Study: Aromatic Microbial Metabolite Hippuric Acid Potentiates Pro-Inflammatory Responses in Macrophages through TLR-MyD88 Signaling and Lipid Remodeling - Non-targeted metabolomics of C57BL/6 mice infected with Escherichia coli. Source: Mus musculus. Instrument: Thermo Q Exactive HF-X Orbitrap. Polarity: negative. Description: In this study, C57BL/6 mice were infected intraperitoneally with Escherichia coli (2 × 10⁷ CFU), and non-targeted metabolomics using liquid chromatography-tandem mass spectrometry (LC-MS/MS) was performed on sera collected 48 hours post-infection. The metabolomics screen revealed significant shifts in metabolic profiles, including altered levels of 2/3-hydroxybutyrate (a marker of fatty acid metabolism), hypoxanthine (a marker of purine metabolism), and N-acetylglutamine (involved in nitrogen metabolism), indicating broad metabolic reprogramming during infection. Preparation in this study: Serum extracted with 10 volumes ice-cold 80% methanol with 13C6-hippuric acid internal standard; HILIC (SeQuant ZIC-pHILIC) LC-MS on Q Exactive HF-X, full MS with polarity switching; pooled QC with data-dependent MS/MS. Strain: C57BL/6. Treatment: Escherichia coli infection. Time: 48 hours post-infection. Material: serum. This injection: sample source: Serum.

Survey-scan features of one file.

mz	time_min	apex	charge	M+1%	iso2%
166.9542	15.94	3.8e5	-	-	-
784.7353	15.94	2.6e5	-	-	-
124.9718	15.96	5.4e5	-	-	-
188.9330	15.98	8.3e5	-	-	-
302.9031	15.98	5.9e5	-	-	-
342.8956	15.98	5.2e5	-	-	-
180.9582	15.98	3.7e5	-	-	-
82.9742	15.98	2.3e5	-	-	-
585.7970	15.99	1.4e6	-	-	-
102.9899	15.99	9.9e5	-	-	-
642.7789	15.99	8.9e5	-	-	-
462.8690	15.99	5.7e5	-	-	-
166.9529	15.99	5.4e5	-	-	-
678.7708	15.99	4.7e5	-	-	-
356.8852	15.99	4.4e5	-	-	-
150.9625	15.99	3.7e5	-	-	-
430.8494	16.01	2.8e6	-	-	-
324.8851	16.01	2.8e6	-	-	-
336.9007	16.01	2.7e6	-	-	-
654.7890	16.01	2.1e6	-	-	-
298.9057	16.01	1.8e6	-	-	-
228.9250	16.01	1.5e6	-	-	-
228.9384	16.01	1.4e6	-	-	-
287.8996	16.01	1.2e6	-	-	-
691.7615	16.01	8.1e5	-	-	-
167.9914	16.01	5.8e5	-	-	-
144.9721	16.01	4.2e5	-	-	-
771.4052	16.01	3.9e5	-	-	-
246.8982	16.01	3.5e5	-	-	-
100.9774	16.01	3.4e5	-	-	-
364.8776	16.03	3.3e6	-	-	-
440.8859	16.03	1.8e6	-	-	-
580.3134	16.03	1.5e6	-	-	-
521.8236	16.03	1.3e6	-	-	-
652.7904	16.03	1.2e6	-	-	-
101.9889	16.03	1.1e6	-	-	-
294.8957	16.03	1.1e6	-	-	-
280.9212	16.03	1.0e6	-	-	-
767.4149	16.03	9.6e5	-	-	-
547.8290	16.03	8.4e5	-	-	-
658.7756	16.03	7.2e5	-	-	-
228.9205	16.03	4.5e5	-	-	-
468.8410	16.03	4.0e5	-	-	-
334.9219	16.03	3.7e5	-	-	-
303.9030	16.03	3.5e5	-	-	-
314.9188	16.03	2.5e5	-	-	-
340.8816	16.05	3.3e6	-	-	-
190.9436	16.05	2.0e6	-	-	-
613.8004	16.05	2.0e6	-	-	-
683.4407	16.05	1.9e6	-	-	-
499.8286	16.05	1.1e6	-	-	-
294.9126	16.05	1.0e6	-	-	-
454.3524	16.05	1.0e6	2	64	-
789.4058	16.05	9.6e5	-	-	-
124.9717	16.05	9.4e5	-	-	-
931.6951	16.05	4.6e5	-	-	-
630.1189	16.05	4.6e5	-	-	-
309.8946	16.05	4.6e5	-	-	-
400.8456	16.05	4.4e5	-	-	-
537.8336	16.05	4.2e5	-	-	-
228.9028	16.05	3.8e5	-	-	-
427.3515	16.05	3.7e5	-	-	-
447.3481	16.05	3.6e5	-	-	-
250.9208	16.05	3.5e5	-	-	-
204.9707	16.05	3.4e5	-	-	-
402.8831	16.05	2.7e5	-	-	-
100.9932	16.05	2.4e5	-	-	-
295.4055	16.07	3.0e6	-	-	-
123.9708	16.07	1.3e6	-	-	-
605.7934	16.07	1.2e6	-	-	-
802.7365	16.07	9.6e5	-	-	-
711.7579	16.07	7.1e5	-	-	-
146.9797	16.07	7.0e5	-	-	-
386.8597	16.07	6.2e5	-	-	-
431.8687	16.07	5.8e5	-	-	-
864.7193	16.07	5.7e5	-	-	-
643.7979	16.07	5.4e5	-	-	-
744.7444	16.07	5.4e5	-	-	-
700.7622	16.07	5.2e5	-	-	-
394.3656	16.07	4.3e5	-	-	-
568.8335	16.07	4.0e5	-	-	-
594.7973	16.07	3.1e5	-	-	-
256.9124	16.07	2.6e5	-	-	-
817.7228	16.07	2.5e5	-	-	-
473.8470	16.07	2.3e5	-	-	-
134.9731	16.07	2.2e5	-	-	-
426.8497	16.09	3.5e6	-	-	-
378.8863	16.09	2.9e6	-	-	-
771.7450	16.09	2.8e6	-	-	-
560.3167	16.09	1.6e6	2	52	-
73.7268	16.09	1.5e6	-	-	-
638.7795	16.09	1.5e6	-	-	-
552.8110	16.09	1.3e6	-	-	-
100.2192	16.09	1.2e6	-	-	-
719.2640	16.09	1.2e6	2	89	-
188.9442	16.09	1.0e6	-	-	-
168.9616	16.09	9.2e5	-	-	-
234.9174	16.09	7.9e5	-	-	-
190.9551	16.09	7.8e5	-	-	-
86.9725	16.09	7.4e5	-	-	-
683.7749	16.09	7.0e5	-	-	-
772.2462	16.09	6.9e5	-	-	-
860.0488	16.09	6.2e5	-	-	-
527.3308	16.09	5.7e5	2	54	-
296.9195	16.09	5.3e5	-	-	-
758.7545	16.09	5.2e5	-	-	-
110.2164	16.09	5.2e5	-	-	-
68.0907	16.09	5.2e5	-	-	-
792.2424	16.09	5.0e5	-	-	-
67.2320	16.09	4.9e5	-	-	-
627.7883	16.09	4.4e5	-	-	-
100.0016	16.09	4.2e5	-	-	-
208.9542	16.09	3.6e5	-	-	-
227.9269	16.09	2.4e5	-	-	-
393.8640	16.11	4.4e6	-	-	-
356.9044	16.11	4.0e6	-	-	-
373.8677	16.11	3.9e6	-	-	-
738.7588	16.11	3.6e6	1	12	-
479.8322	16.11	2.8e6	-	-	-
791.7414	16.11	2.6e6	-	-	-
250.9399	16.11	1.7e6	-	-	-
666.2819	16.11	1.6e6	2	61	-
732.0933	16.11	1.4e6	-	-	-
83.7250	16.11	1.4e6	-	-	-
877.7097	16.11	1.3e6	-	-	-
754.0841	16.11	1.3e6	-	-	-
73.7275	16.11	1.2e6	-	-	-
83.7258	16.11	1.2e6	-	-	-
686.2775	16.11	1.0e6	2	74	-
633.2956	16.11	1.0e6	2	47	-
897.7053	16.11	9.7e5	-	-	-
655.2910	16.11	8.7e5	-	-	-
256.9270	16.11	8.2e5	-	-	-
614.8018	16.11	8.2e5	-	-	-
532.8145	16.11	8.0e5	-	-	-
303.9091	16.11	7.9e5	-	-	-
601.8065	16.11	7.1e5	-	-	-
68.0901	16.11	6.9e5	-	-	-
838.0585	16.11	6.7e5	-	-	-
91.9716	16.11	6.3e5	-	-	-
707.7709	16.11	4.8e5	-	-	-
91.9725	16.11	4.8e5	-	-	-
110.2175	16.11	4.2e5	-	-	-
188.9600	16.11	4.2e5	-	-	-
850.7085	16.11	3.7e5	-	-	-
376.9068	16.11	3.6e5	-	-	-
126.7096	16.11	3.5e5	-	-	-
153.2026	16.11	3.4e5	-	-	-
246.9301	16.11	3.2e5	-	-	-
655.7909	16.11	3.1e5	-	-	-
362.8768	16.11	3.0e5	-	-	-
526.8292	16.12	4.1e6	-	-	-
189.9428	16.12	3.7e6	-	-	-
930.6921	16.12	3.5e6	-	-	-
124.0015	16.12	2.9e6	-	-	-
420.8647	16.12	1.7e6	-	-	-
613.2991	16.12	1.6e6	-	-	-
100.2181	16.12	1.6e6	-	-	-
167.9607	16.12	1.4e6	-	-	-
844.7229	16.12	1.2e6	-	-	-
648.1192	16.12	9.2e5	-	-	-
590.8157	16.12	8.9e5	-	-	-
739.2605	16.12	8.3e5	-	-	-
86.9733	16.12	5.7e5	-	-	-
82.9744	16.12	5.3e5	-	-	-
764.7399	16.12	5.2e5	-	-	-
67.2325	16.12	4.9e5	-	-	-
362.8915	16.12	4.9e5	-	-	-
873.3801	16.12	4.8e5	-	-	-
188.9188	16.12	4.2e5	-	-	-
845.2251	16.12	3.8e5	-	-	-
163.9941	16.12	3.6e5	-	-	-
402.8835	16.12	3.6e5	-	-	-
661.4494	16.12	3.5e5	-	-	-
643.4496	16.12	3.4e5	-	-	-
153.2010	16.12	3.2e5	-	-	-
126.7107	16.12	3.2e5	-	-	-
446.8463	16.14	2.9e6	-	-	-
202.9527	16.14	2.9e6	-	-	-
536.8142	16.14	1.9e6	-	-	-
228.9258	16.14	1.6e6	-	-	-
246.9425	16.14	1.5e6	-	-	-
400.8528	16.14	1.2e6	-	-	-
334.8848	16.14	1.1e6	-	-	-
719.0972	16.14	7.1e5	-	-	-
315.4017	16.14	6.3e5	-	-	-
162.9775	16.14	5.6e5	-	-	-
207.9535	16.14	5.5e5	-	-	-
185.9762	16.14	5.2e5	-	-	-
548.8297	16.14	4.5e5	-	-	-
400.9326	16.14	3.4e5	-	-	-
310.9353	16.14	3.3e5	-	-	-
374.3696	16.14	3.2e5	-	-	-
103.0277	16.14	3.1e5	-	-	-
180.9263	16.14	3.0e5	-	-	-
719.4311	16.14	2.9e5	-	-	-
228.9180	16.14	2.6e5	-	-	-
320.8856	16.16	2.1e6	-	-	-
470.8420	16.16	2.0e6	-	-	-
389.8775	16.16	1.2e6	-	-	-
